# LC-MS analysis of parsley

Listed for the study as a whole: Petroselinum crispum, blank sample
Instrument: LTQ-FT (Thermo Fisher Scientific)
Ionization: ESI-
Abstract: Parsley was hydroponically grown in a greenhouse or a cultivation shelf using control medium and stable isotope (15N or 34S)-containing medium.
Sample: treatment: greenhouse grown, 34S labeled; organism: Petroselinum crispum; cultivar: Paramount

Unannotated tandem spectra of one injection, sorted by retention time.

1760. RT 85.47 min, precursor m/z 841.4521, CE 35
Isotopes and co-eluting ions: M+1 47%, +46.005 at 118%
BEGIN PEAKS
591.266 -> I=100
629.318 -> I=40
789.289 -> I=32
647.326 -> I=28
397.136 -> I=28
609.276 -> I=25
272.014 -> I=19
425.009 -> I=16
454.971 -> I=15
722.883 -> I=15
409.422 -> I=14
608.251 -> I=13
582.295 -> I=13
653.742 -> I=12
542.890 -> I=12
788.854 -> I=12
261.740 -> I=11
666.580 -> I=11
313.985 -> I=11
482.279 -> I=11
743.800 -> I=10
609.079 -> I=10
END PEAKS

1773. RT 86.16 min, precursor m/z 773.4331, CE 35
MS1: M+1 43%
BEGIN PEAKS
251.138 -> I=100
315.716 -> I=92
394.414 -> I=70
603.951 -> I=67
413.406 -> I=65
526.418 -> I=63
244.831 -> I=63
645.374 -> I=60
234.827 -> I=55
315.658 -> I=52
334.871 -> I=51
463.944 -> I=50
376.759 -> I=50
231.794 -> I=48
234.261 -> I=47
376.657 -> I=46
367.936 -> I=43
235.280 -> I=43
558.747 -> I=42
463.988 -> I=41
227.871 -> I=41
647.687 -> I=40
END PEAKS

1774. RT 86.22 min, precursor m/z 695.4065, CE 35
BEGIN PEAKS
279.233 -> I=100
415.224 -> I=40
433.237 -> I=32
630.967 -> I=17
677.393 -> I=12
276.251 -> I=11
488.578 -> I=10
317.247 -> I=9
573.353 -> I=9
674.509 -> I=8
581.403 -> I=8
279.253 -> I=7
677.124 -> I=6
381.003 -> I=6
526.402 -> I=6
409.314 -> I=5
552.689 -> I=5
581.895 -> I=5
276.715 -> I=5
518.499 -> I=4
438.995 -> I=4
620.089 -> I=4
END PEAKS

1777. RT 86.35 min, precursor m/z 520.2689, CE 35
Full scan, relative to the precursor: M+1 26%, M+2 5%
BEGIN PEAKS
433.236 -> I=100
END PEAKS

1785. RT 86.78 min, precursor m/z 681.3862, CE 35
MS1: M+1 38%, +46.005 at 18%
BEGIN PEAKS
449.203 -> I=100
249.186 -> I=43
279.234 -> I=43
315.718 -> I=40
251.201 -> I=26
203.151 -> I=17
281.318 -> I=16
662.611 -> I=16
566.670 -> I=14
240.862 -> I=12
671.445 -> I=12
525.876 -> I=11
220.230 -> I=11
240.810 -> I=10
662.939 -> I=10
203.138 -> I=10
219.860 -> I=10
203.101 -> I=10
450.659 -> I=10
203.113 -> I=9
460.127 -> I=9
380.922 -> I=9
END PEAKS

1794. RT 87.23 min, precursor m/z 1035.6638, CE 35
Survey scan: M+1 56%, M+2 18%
BEGIN PEAKS
789.311 -> I=100
315.727 -> I=88
1004.554 -> I=88
850.014 -> I=69
487.137 -> I=44
1003.422 -> I=37
1003.015 -> I=37
525.589 -> I=35
395.769 -> I=35
395.945 -> I=34
1005.433 -> I=34
416.957 -> I=32
356.331 -> I=32
486.941 -> I=30
525.803 -> I=29
441.687 -> I=28
613.501 -> I=27
337.221 -> I=26
395.859 -> I=26
337.251 -> I=26
END PEAKS

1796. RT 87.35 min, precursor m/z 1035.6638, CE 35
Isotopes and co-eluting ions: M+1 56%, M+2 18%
BEGIN PEAKS
920.833 -> I=100
789.294 -> I=90
425.009 -> I=78
512.339 -> I=44
931.959 -> I=41
966.310 -> I=41
931.745 -> I=40
402.784 -> I=38
409.134 -> I=38
480.699 -> I=35
967.496 -> I=34
363.166 -> I=34
967.181 -> I=33
622.322 -> I=32
506.959 -> I=31
363.377 -> I=30
409.297 -> I=29
581.235 -> I=28
402.906 -> I=28
330.011 -> I=26
363.202 -> I=26
289.900 -> I=26
END PEAKS

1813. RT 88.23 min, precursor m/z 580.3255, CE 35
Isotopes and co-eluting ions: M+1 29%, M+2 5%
BEGIN PEAKS
562.316 -> I=100
409.255 -> I=6
365.272 -> I=6
347.259 -> I=3
301.266 -> I=3
454.705 -> I=3
190.934 -> I=3
502.256 -> I=3
END PEAKS

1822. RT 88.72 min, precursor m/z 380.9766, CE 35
BEGIN PEAKS
218.004 -> I=100
177.220 -> I=92
208.814 -> I=79
218.026 -> I=78
218.057 -> I=67
138.853 -> I=65
202.250 -> I=59
END PEAKS

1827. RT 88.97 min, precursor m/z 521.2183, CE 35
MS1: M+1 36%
BEGIN PEAKS
433.236 -> I=100
409.258 -> I=38
315.716 -> I=34
502.269 -> I=33
152.938 -> I=31
235.061 -> I=31
315.730 -> I=30
485.317 -> I=27
479.456 -> I=26
491.159 -> I=25
257.962 -> I=25
298.711 -> I=24
179.783 -> I=23
185.205 -> I=23
298.760 -> I=22
503.145 -> I=21
502.324 -> I=20
452.174 -> I=20
494.849 -> I=19
452.118 -> I=19
158.827 -> I=19
179.802 -> I=19
END PEAKS

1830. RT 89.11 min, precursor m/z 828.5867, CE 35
BEGIN PEAKS
770.572 -> I=100
771.578 -> I=24
553.282 -> I=11
552.518 -> I=5
255.232 -> I=5
789.291 -> I=4
388.894 -> I=3
445.971 -> I=3
391.226 -> I=3
664.484 -> I=2
624.372 -> I=2
532.990 -> I=2
END PEAKS

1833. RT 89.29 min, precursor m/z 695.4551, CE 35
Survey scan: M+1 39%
BEGIN PEAKS
279.233 -> I=100
415.226 -> I=43
433.235 -> I=31
552.519 -> I=25
502.288 -> I=14
630.960 -> I=11
376.769 -> I=7
532.296 -> I=7
368.358 -> I=6
466.672 -> I=6
199.068 -> I=5
650.113 -> I=5
647.871 -> I=4
526.403 -> I=4
526.281 -> I=4
279.207 -> I=4
678.564 -> I=4
368.290 -> I=4
502.060 -> I=4
279.048 -> I=4
376.810 -> I=4
202.163 -> I=4
END PEAKS

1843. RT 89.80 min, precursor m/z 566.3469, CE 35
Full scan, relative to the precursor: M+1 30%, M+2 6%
BEGIN PEAKS
506.326 -> I=100
END PEAKS

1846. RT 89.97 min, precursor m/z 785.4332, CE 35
BEGIN PEAKS
454.152 -> I=100
552.511 -> I=93
502.282 -> I=74
513.805 -> I=30
501.030 -> I=26
495.067 -> I=25
502.184 -> I=25
629.882 -> I=25
513.085 -> I=23
233.912 -> I=22
316.330 -> I=22
676.922 -> I=22
306.834 -> I=21
676.763 -> I=21
470.109 -> I=20
600.243 -> I=20
525.910 -> I=20
406.130 -> I=20
513.027 -> I=19
686.683 -> I=19
319.664 -> I=19
367.752 -> I=18
END PEAKS

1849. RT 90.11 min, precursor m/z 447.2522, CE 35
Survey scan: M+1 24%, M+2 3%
BEGIN PEAKS
279.233 -> I=100
END PEAKS

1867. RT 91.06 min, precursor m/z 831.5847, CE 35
BEGIN PEAKS
770.572 -> I=100
771.575 -> I=58
553.278 -> I=13
255.233 -> I=8
502.276 -> I=7
391.228 -> I=4
607.006 -> I=3
315.719 -> I=3
770.958 -> I=3
420.057 -> I=3
571.287 -> I=3
366.935 -> I=2
655.612 -> I=2
771.255 -> I=2
679.118 -> I=2
480.338 -> I=2
771.900 -> I=2
649.647 -> I=2
251.141 -> I=2
436.768 -> I=2
613.710 -> I=2
354.881 -> I=2
END PEAKS

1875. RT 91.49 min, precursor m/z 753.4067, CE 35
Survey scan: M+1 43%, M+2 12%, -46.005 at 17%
BEGIN PEAKS
552.478 -> I=100
334.838 -> I=88
233.058 -> I=47
381.390 -> I=44
453.485 -> I=42
255.262 -> I=41
751.523 -> I=41
329.712 -> I=40
329.175 -> I=40
315.699 -> I=38
244.111 -> I=38
467.993 -> I=37
571.907 -> I=37
451.751 -> I=36
441.976 -> I=36
223.909 -> I=34
458.063 -> I=33
468.060 -> I=33
431.190 -> I=33
453.538 -> I=32
228.164 -> I=32
460.315 -> I=31
END PEAKS

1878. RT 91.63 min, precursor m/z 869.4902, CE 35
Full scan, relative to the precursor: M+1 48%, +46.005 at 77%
BEGIN PEAKS
591.266 -> I=100
657.349 -> I=38
379.125 -> I=37
397.136 -> I=37
675.362 -> I=35
609.277 -> I=31
277.217 -> I=23
581.535 -> I=10
552.478 -> I=10
287.076 -> I=9
849.947 -> I=8
736.624 -> I=7
650.015 -> I=6
334.828 -> I=6
305.087 -> I=5
424.969 -> I=5
846.432 -> I=4
502.250 -> I=4
591.628 -> I=4
656.804 -> I=4
394.386 -> I=4
835.399 -> I=4
END PEAKS

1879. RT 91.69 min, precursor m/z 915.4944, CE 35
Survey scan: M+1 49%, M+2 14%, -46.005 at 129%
BEGIN PEAKS
552.494 -> I=100
502.262 -> I=50
334.856 -> I=45
424.993 -> I=32
359.926 -> I=28
604.821 -> I=28
381.115 -> I=25
425.294 -> I=24
360.109 -> I=22
753.277 -> I=22
613.444 -> I=22
371.277 -> I=21
427.261 -> I=20
605.027 -> I=19
427.191 -> I=19
753.450 -> I=19
359.972 -> I=19
425.208 -> I=18
371.190 -> I=17
736.429 -> I=17
613.559 -> I=17
690.844 -> I=17
END PEAKS

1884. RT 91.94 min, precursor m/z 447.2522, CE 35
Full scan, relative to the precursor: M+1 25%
BEGIN PEAKS
279.233 -> I=100
END PEAKS

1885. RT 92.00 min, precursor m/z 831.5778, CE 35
BEGIN PEAKS
770.573 -> I=100
771.576 -> I=17
553.279 -> I=9
255.233 -> I=5
552.513 -> I=5
502.277 -> I=4
391.227 -> I=3
315.720 -> I=3
334.848 -> I=3
297.037 -> I=2
789.320 -> I=2
757.662 -> I=2
718.268 -> I=2
END PEAKS

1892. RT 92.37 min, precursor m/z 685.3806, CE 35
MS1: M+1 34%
BEGIN PEAKS
277.217 -> I=100
552.488 -> I=88
334.841 -> I=63
502.259 -> I=62
279.234 -> I=57
255.234 -> I=49
278.219 -> I=35
276.243 -> I=27
334.866 -> I=21
581.181 -> I=20
581.654 -> I=19
351.739 -> I=17
656.503 -> I=17
329.410 -> I=16
441.938 -> I=15
581.806 -> I=15
351.768 -> I=14
381.068 -> I=14
438.332 -> I=14
282.279 -> I=13
425.152 -> I=13
187.868 -> I=13
END PEAKS

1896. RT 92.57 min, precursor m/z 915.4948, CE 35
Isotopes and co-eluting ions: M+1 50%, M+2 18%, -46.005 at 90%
BEGIN PEAKS
334.856 -> I=100
502.285 -> I=83
381.041 -> I=73
552.509 -> I=57
251.140 -> I=54
581.561 -> I=34
460.452 -> I=34
841.181 -> I=34
840.944 -> I=34
595.436 -> I=32
613.595 -> I=31
409.172 -> I=30
586.133 -> I=30
315.717 -> I=27
361.749 -> I=26
650.135 -> I=26
460.420 -> I=26
718.301 -> I=25
808.060 -> I=24
409.323 -> I=24
502.163 -> I=23
560.961 -> I=23
END PEAKS

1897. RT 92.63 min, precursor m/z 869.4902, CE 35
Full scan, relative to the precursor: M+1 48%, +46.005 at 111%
BEGIN PEAKS
591.266 -> I=100
379.125 -> I=50
657.351 -> I=48
675.363 -> I=44
397.136 -> I=41
277.218 -> I=26
552.510 -> I=20
334.861 -> I=12
381.046 -> I=11
849.991 -> I=10
526.184 -> I=9
287.079 -> I=9
415.149 -> I=8
613.869 -> I=7
329.125 -> I=7
651.317 -> I=7
587.608 -> I=5
861.573 -> I=5
409.300 -> I=5
613.937 -> I=5
420.989 -> I=5
613.604 -> I=4
END PEAKS

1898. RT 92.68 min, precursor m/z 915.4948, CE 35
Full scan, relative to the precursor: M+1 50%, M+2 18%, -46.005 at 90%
BEGIN PEAKS
581.544 -> I=100
526.162 -> I=94
613.853 -> I=78
480.411 -> I=75
381.049 -> I=62
849.985 -> I=62
552.469 -> I=61
552.527 -> I=60
789.283 -> I=58
334.835 -> I=57
334.862 -> I=42
502.292 -> I=38
442.010 -> I=37
473.758 -> I=37
561.714 -> I=37
525.974 -> I=31
253.072 -> I=30
556.851 -> I=30
622.702 -> I=26
622.454 -> I=25
298.716 -> I=24
581.161 -> I=24
END PEAKS

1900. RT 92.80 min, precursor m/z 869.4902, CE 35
BEGIN PEAKS
592.271 -> I=100
381.021 -> I=94
849.956 -> I=86
591.267 -> I=85
315.706 -> I=64
658.347 -> I=62
502.257 -> I=43
250.925 -> I=39
581.476 -> I=35
707.995 -> I=28
462.458 -> I=28
465.516 -> I=27
263.845 -> I=26
410.854 -> I=26
476.721 -> I=26
592.368 -> I=26
250.861 -> I=25
501.985 -> I=25
476.676 -> I=24
462.681 -> I=24
334.837 -> I=22
708.337 -> I=22
END PEAKS

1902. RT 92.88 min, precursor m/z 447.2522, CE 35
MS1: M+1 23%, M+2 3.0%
BEGIN PEAKS
279.233 -> I=100
END PEAKS

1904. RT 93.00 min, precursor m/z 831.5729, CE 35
BEGIN PEAKS
770.573 -> I=100
771.577 -> I=12
553.279 -> I=10
552.522 -> I=5
255.234 -> I=5
334.863 -> I=4
502.294 -> I=4
391.227 -> I=3
571.282 -> I=2
277.215 -> I=2
END PEAKS

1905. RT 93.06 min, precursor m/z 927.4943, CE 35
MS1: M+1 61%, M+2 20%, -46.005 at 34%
BEGIN PEAKS
334.857 -> I=100
381.042 -> I=90
502.281 -> I=78
789.294 -> I=66
276.257 -> I=50
425.012 -> I=45
526.253 -> I=33
650.091 -> I=31
650.499 -> I=30
352.671 -> I=30
526.146 -> I=27
397.809 -> I=27
287.108 -> I=24
443.840 -> I=23
649.773 -> I=22
526.321 -> I=22
397.997 -> I=20
442.113 -> I=20
581.252 -> I=20
281.216 -> I=19
END PEAKS

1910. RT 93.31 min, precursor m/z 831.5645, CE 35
BEGIN PEAKS
770.572 -> I=100
553.278 -> I=12
771.578 -> I=9
255.232 -> I=5
552.502 -> I=4
526.179 -> I=4
334.852 -> I=4
409.278 -> I=3
391.228 -> I=3
575.268 -> I=3
277.221 -> I=3
381.061 -> I=3
END PEAKS

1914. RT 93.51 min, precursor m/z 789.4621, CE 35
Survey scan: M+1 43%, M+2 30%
BEGIN PEAKS
539.271 -> I=100
533.221 -> I=27
552.505 -> I=26
334.854 -> I=15
251.142 -> I=14
409.266 -> I=13
538.271 -> I=11
586.783 -> I=9
227.003 -> I=9
240.221 -> I=8
486.005 -> I=8
713.866 -> I=7
244.086 -> I=7
714.002 -> I=7
780.103 -> I=6
536.808 -> I=6
708.210 -> I=6
537.276 -> I=6
390.469 -> I=6
526.272 -> I=6
386.391 -> I=6
409.219 -> I=5
END PEAKS

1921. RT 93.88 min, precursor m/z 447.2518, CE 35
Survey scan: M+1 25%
BEGIN PEAKS
279.233 -> I=100
334.868 -> I=3
381.056 -> I=3
211.134 -> I=2
END PEAKS

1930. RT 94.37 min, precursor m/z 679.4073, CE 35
BEGIN PEAKS
249.186 -> I=100
447.223 -> I=96
211.134 -> I=89
429.213 -> I=55
253.092 -> I=13
485.278 -> I=13
526.177 -> I=12
650.039 -> I=12
381.045 -> I=11
409.255 -> I=10
552.537 -> I=7
581.608 -> I=7
523.865 -> I=6
411.315 -> I=6
618.583 -> I=6
526.112 -> I=6
612.084 -> I=5
650.238 -> I=5
178.100 -> I=5
611.786 -> I=5
451.243 -> I=5
447.025 -> I=5
END PEAKS

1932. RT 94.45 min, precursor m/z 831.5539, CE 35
BEGIN PEAKS
770.572 -> I=100
553.278 -> I=11
771.579 -> I=7
255.233 -> I=5
334.858 -> I=4
315.724 -> I=4
789.298 -> I=4
391.226 -> I=3
381.046 -> I=3
581.663 -> I=2
277.218 -> I=2
460.436 -> I=2
END PEAKS

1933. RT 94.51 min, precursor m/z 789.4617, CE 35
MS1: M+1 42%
BEGIN PEAKS
539.271 -> I=100
533.223 -> I=31
552.492 -> I=26
538.276 -> I=16
381.035 -> I=13
334.851 -> I=12
409.255 -> I=11
719.709 -> I=9
276.251 -> I=7
649.858 -> I=6
649.396 -> I=6
581.463 -> I=6
513.595 -> I=6
538.032 -> I=6
304.870 -> I=6
398.898 -> I=6
649.578 -> I=5
422.468 -> I=5
251.053 -> I=5
271.959 -> I=5
258.798 -> I=5
439.661 -> I=5
END PEAKS

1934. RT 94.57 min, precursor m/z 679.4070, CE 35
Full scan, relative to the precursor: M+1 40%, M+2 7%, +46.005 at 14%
BEGIN PEAKS
249.186 -> I=100
211.134 -> I=92
447.223 -> I=68
429.213 -> I=40
552.513 -> I=13
253.093 -> I=11
485.279 -> I=9
409.271 -> I=7
306.956 -> I=5
315.725 -> I=5
301.209 -> I=4
579.468 -> I=4
579.507 -> I=4
253.109 -> I=3
494.472 -> I=3
191.044 -> I=3
249.225 -> I=3
385.165 -> I=3
189.214 -> I=3
491.912 -> I=3
442.053 -> I=3
494.069 -> I=3
END PEAKS

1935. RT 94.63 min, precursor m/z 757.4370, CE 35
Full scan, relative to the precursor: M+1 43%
BEGIN PEAKS
552.492 -> I=100
381.022 -> I=82
581.600 -> I=75
334.859 -> I=75
409.264 -> I=68
381.045 -> I=61
315.718 -> I=61
480.449 -> I=56
640.653 -> I=55
460.426 -> I=53
279.144 -> I=42
581.480 -> I=41
334.837 -> I=39
642.045 -> I=39
255.171 -> I=38
488.699 -> I=37
291.920 -> I=36
567.613 -> I=35
317.196 -> I=35
313.763 -> I=33
208.126 -> I=32
255.814 -> I=31
END PEAKS

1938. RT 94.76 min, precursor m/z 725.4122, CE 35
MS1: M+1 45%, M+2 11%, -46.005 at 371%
BEGIN PEAKS
552.505 -> I=100
409.269 -> I=88
315.722 -> I=60
679.404 -> I=45
517.272 -> I=36
461.146 -> I=30
520.063 -> I=28
421.914 -> I=27
484.280 -> I=26
554.326 -> I=25
429.877 -> I=24
701.813 -> I=24
255.148 -> I=23
213.850 -> I=23
409.111 -> I=21
413.011 -> I=21
255.204 -> I=20
480.496 -> I=19
701.616 -> I=18
719.002 -> I=18
690.347 -> I=17
554.083 -> I=17
END PEAKS

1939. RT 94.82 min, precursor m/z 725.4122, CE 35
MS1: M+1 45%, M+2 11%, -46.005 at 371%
BEGIN PEAKS
552.504 -> I=100
502.284 -> I=72
334.852 -> I=56
690.588 -> I=49
315.716 -> I=45
409.255 -> I=35
409.281 -> I=34
554.988 -> I=34
308.847 -> I=32
443.854 -> I=31
450.778 -> I=30
441.918 -> I=28
539.573 -> I=27
553.491 -> I=27
239.905 -> I=26
553.407 -> I=26
249.036 -> I=25
539.753 -> I=25
409.358 -> I=22
378.179 -> I=21
495.562 -> I=20
704.477 -> I=20
END PEAKS

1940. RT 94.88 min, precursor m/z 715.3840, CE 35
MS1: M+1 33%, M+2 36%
BEGIN PEAKS
409.267 -> I=100
334.856 -> I=76
502.283 -> I=72
447.224 -> I=64
279.234 -> I=61
249.186 -> I=50
462.215 -> I=27
678.808 -> I=24
447.005 -> I=23
334.786 -> I=22
282.895 -> I=19
320.871 -> I=19
202.122 -> I=18
542.519 -> I=17
447.064 -> I=17
480.711 -> I=17
320.912 -> I=17
275.925 -> I=16
202.136 -> I=16
469.730 -> I=16
502.074 -> I=16
334.814 -> I=16
END PEAKS

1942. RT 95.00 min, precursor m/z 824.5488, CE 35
BEGIN PEAKS
764.526 -> I=100
552.514 -> I=13
409.265 -> I=12
526.184 -> I=9
315.722 -> I=8
240.222 -> I=6
425.013 -> I=5
762.389 -> I=5
758.057 -> I=5
388.971 -> I=4
579.826 -> I=4
751.390 -> I=4
541.325 -> I=4
348.996 -> I=4
640.568 -> I=4
267.336 -> I=4
756.383 -> I=4
612.382 -> I=4
658.286 -> I=4
690.104 -> I=4
258.307 -> I=4
806.551 -> I=4
END PEAKS

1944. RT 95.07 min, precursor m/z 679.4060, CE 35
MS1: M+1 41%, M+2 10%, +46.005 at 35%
BEGIN PEAKS
552.486 -> I=100
415.323 -> I=96
409.248 -> I=94
502.269 -> I=79
334.852 -> I=76
613.912 -> I=63
460.396 -> I=49
480.406 -> I=36
425.008 -> I=34
352.673 -> I=32
219.090 -> I=31
613.695 -> I=29
500.027 -> I=29
356.403 -> I=25
222.808 -> I=25
263.282 -> I=24
334.799 -> I=23
334.823 -> I=22
END PEAKS

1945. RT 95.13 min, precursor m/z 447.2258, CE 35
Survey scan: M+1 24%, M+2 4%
BEGIN PEAKS
211.134 -> I=100
279.233 -> I=28
253.093 -> I=10
183.139 -> I=2
END PEAKS

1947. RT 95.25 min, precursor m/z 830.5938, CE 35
BEGIN PEAKS
770.572 -> I=100
736.649 -> I=8
769.557 -> I=6
409.255 -> I=4
552.500 -> I=4
526.206 -> I=3
334.841 -> I=3
480.418 -> I=2
END PEAKS

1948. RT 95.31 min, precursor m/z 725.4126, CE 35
BEGIN PEAKS
552.499 -> I=100
315.714 -> I=42
644.767 -> I=35
334.858 -> I=34
460.417 -> I=32
334.841 -> I=31
624.366 -> I=31
425.002 -> I=28
552.132 -> I=28
529.872 -> I=28
624.666 -> I=26
435.514 -> I=26
354.937 -> I=26
355.060 -> I=25
530.388 -> I=24
663.357 -> I=24
570.154 -> I=24
371.122 -> I=23
666.516 -> I=22
314.846 -> I=22
225.862 -> I=22
595.298 -> I=22
END PEAKS

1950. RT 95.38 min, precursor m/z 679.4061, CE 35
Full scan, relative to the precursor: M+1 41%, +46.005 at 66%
BEGIN PEAKS
211.134 -> I=100
447.224 -> I=94
249.186 -> I=83
429.213 -> I=34
448.227 -> I=26
250.189 -> I=15
212.137 -> I=14
485.276 -> I=12
253.093 -> I=12
430.217 -> I=10
415.322 -> I=7
486.280 -> I=5
449.230 -> I=4
235.083 -> I=3
END PEAKS

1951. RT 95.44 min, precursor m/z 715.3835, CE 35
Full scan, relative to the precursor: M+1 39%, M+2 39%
BEGIN PEAKS
679.408 -> I=100
552.516 -> I=80
690.640 -> I=73
681.421 -> I=48
502.290 -> I=46
447.218 -> I=43
359.829 -> I=39
429.790 -> I=37
424.920 -> I=31
680.260 -> I=26
679.992 -> I=26
437.097 -> I=26
445.053 -> I=24
694.268 -> I=24
552.723 -> I=22
261.082 -> I=22
581.523 -> I=21
437.161 -> I=21
445.139 -> I=20
445.237 -> I=20
445.331 -> I=20
649.859 -> I=19
END PEAKS

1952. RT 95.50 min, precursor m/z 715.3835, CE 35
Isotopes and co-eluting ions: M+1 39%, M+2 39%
BEGIN PEAKS
409.256 -> I=100
334.847 -> I=80
552.492 -> I=65
690.614 -> I=51
306.942 -> I=46
230.208 -> I=36
508.822 -> I=30
625.011 -> I=27
499.914 -> I=26
654.245 -> I=25
621.407 -> I=23
508.615 -> I=22
503.708 -> I=20
508.989 -> I=20
390.056 -> I=20
325.389 -> I=20
624.874 -> I=19
230.195 -> I=18
276.789 -> I=18
287.027 -> I=18
END PEAKS

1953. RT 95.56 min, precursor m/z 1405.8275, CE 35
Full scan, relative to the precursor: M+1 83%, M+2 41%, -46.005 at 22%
BEGIN PEAKS
409.261 -> I=100
1381.239 -> I=88
1104.967 -> I=71
849.992 -> I=55
525.666 -> I=33
1213.677 -> I=30
1104.258 -> I=29
1342.411 -> I=27
1183.914 -> I=26
1183.756 -> I=26
465.428 -> I=23
1342.841 -> I=23
525.767 -> I=22
END PEAKS

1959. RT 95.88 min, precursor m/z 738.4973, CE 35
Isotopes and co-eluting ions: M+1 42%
BEGIN PEAKS
691.408 -> I=100
692.411 -> I=65
279.233 -> I=6
459.224 -> I=5
249.186 -> I=3
223.134 -> I=3
END PEAKS

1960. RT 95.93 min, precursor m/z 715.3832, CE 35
BEGIN PEAKS
552.477 -> I=100
679.412 -> I=72
502.255 -> I=54
668.415 -> I=53
279.232 -> I=52
409.241 -> I=42
424.967 -> I=31
526.281 -> I=25
269.326 -> I=25
678.979 -> I=23
466.699 -> I=23
678.598 -> I=22
525.852 -> I=21
466.838 -> I=21
257.793 -> I=20
466.517 -> I=18
650.103 -> I=17
689.920 -> I=16
679.179 -> I=16
668.225 -> I=16
247.261 -> I=16
424.838 -> I=16
END PEAKS

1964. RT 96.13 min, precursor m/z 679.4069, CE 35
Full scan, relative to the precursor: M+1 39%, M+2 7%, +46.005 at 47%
BEGIN PEAKS
447.223 -> I=100
211.134 -> I=98
249.186 -> I=87
429.213 -> I=47
485.274 -> I=17
315.701 -> I=16
424.976 -> I=13
552.477 -> I=12
234.011 -> I=11
640.544 -> I=10
447.023 -> I=10
472.024 -> I=9
480.329 -> I=8
580.820 -> I=8
190.024 -> I=7
588.392 -> I=7
456.677 -> I=7
478.753 -> I=7
331.022 -> I=7
253.210 -> I=7
228.120 -> I=6
190.032 -> I=6
END PEAKS

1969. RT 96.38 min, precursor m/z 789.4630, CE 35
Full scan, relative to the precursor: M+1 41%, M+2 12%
BEGIN PEAKS
539.270 -> I=100
533.222 -> I=42
552.504 -> I=19
538.278 -> I=18
409.263 -> I=15
537.269 -> I=14
502.271 -> I=11
690.627 -> I=10
617.850 -> I=6
539.454 -> I=6
379.840 -> I=5
638.127 -> I=5
763.631 -> I=5
334.863 -> I=5
618.164 -> I=4
230.734 -> I=4
326.998 -> I=4
388.137 -> I=4
416.181 -> I=4
737.004 -> I=4
690.040 -> I=4
613.577 -> I=4
END PEAKS

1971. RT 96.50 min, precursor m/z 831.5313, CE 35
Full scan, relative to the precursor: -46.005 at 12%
BEGIN PEAKS
770.572 -> I=100
553.278 -> I=12
771.575 -> I=10
255.233 -> I=5
391.227 -> I=5
571.284 -> I=2
405.307 -> I=2
277.215 -> I=2
472.993 -> I=2
789.250 -> I=2
END PEAKS

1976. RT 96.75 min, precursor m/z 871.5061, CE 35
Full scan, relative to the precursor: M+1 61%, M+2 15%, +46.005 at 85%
BEGIN PEAKS
591.267 -> I=100
677.374 -> I=47
609.282 -> I=41
381.019 -> I=21
789.262 -> I=20
690.595 -> I=20
552.476 -> I=20
379.123 -> I=16
424.984 -> I=15
409.246 -> I=15
411.203 -> I=13
396.331 -> I=12
689.666 -> I=10
468.359 -> I=9
581.623 -> I=8
590.650 -> I=8
408.463 -> I=8
285.911 -> I=8
478.303 -> I=7
689.097 -> I=7
408.483 -> I=7
609.439 -> I=7
END PEAKS

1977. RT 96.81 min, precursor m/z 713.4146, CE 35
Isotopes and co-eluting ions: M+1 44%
BEGIN PEAKS
279.233 -> I=100
552.496 -> I=34
253.217 -> I=33
690.619 -> I=27
381.031 -> I=15
280.237 -> I=15
409.259 -> I=13
315.720 -> I=11
421.843 -> I=8
445.361 -> I=7
351.917 -> I=7
313.299 -> I=6
586.916 -> I=6
281.983 -> I=6
277.957 -> I=6
566.627 -> I=5
690.744 -> I=5
299.682 -> I=5
603.966 -> I=5
650.266 -> I=5
360.319 -> I=5
531.413 -> I=5
END PEAKS

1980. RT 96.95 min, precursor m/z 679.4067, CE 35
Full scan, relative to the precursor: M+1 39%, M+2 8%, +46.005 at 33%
BEGIN PEAKS
277.218 -> I=100
401.182 -> I=18
513.307 -> I=17
419.193 -> I=13
552.497 -> I=8
211.134 -> I=7
447.222 -> I=7
249.186 -> I=7
381.030 -> I=7
409.259 -> I=5
480.444 -> I=4
251.137 -> I=3
433.255 -> I=2
END PEAKS

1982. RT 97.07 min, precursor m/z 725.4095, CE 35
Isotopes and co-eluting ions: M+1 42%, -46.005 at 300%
BEGIN PEAKS
679.404 -> I=100
409.252 -> I=71
690.606 -> I=65
381.029 -> I=54
552.465 -> I=41
315.702 -> I=29
526.157 -> I=25
415.334 -> I=24
690.316 -> I=24
542.968 -> I=22
566.052 -> I=20
631.931 -> I=19
441.822 -> I=18
566.221 -> I=18
566.373 -> I=18
415.211 -> I=18
646.515 -> I=17
679.705 -> I=17
647.040 -> I=17
292.944 -> I=16
690.163 -> I=16
297.321 -> I=16
END PEAKS

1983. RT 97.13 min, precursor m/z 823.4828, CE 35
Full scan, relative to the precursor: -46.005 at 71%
BEGIN PEAKS
690.627 -> I=100
315.719 -> I=65
789.292 -> I=62
381.040 -> I=32
749.969 -> I=27
675.500 -> I=23
215.119 -> I=22
532.295 -> I=22
417.480 -> I=21
255.201 -> I=20
526.259 -> I=19
526.339 -> I=19
451.882 -> I=19
266.098 -> I=18
803.261 -> I=18
522.911 -> I=18
221.004 -> I=18
772.911 -> I=17
314.037 -> I=17
803.772 -> I=17
451.704 -> I=17
380.968 -> I=17
END PEAKS

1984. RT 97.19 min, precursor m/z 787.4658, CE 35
BEGIN PEAKS
537.275 -> I=100
409.255 -> I=27
736.641 -> I=26
690.611 -> I=22
531.226 -> I=22
315.706 -> I=18
456.148 -> I=17
650.002 -> I=16
424.995 -> I=16
552.482 -> I=15
581.593 -> I=14
460.405 -> I=14
452.092 -> I=11
231.030 -> I=10
722.156 -> I=10
344.999 -> I=9
413.174 -> I=9
526.046 -> I=9
577.069 -> I=8
334.769 -> I=8
368.921 -> I=8
663.468 -> I=8
END PEAKS
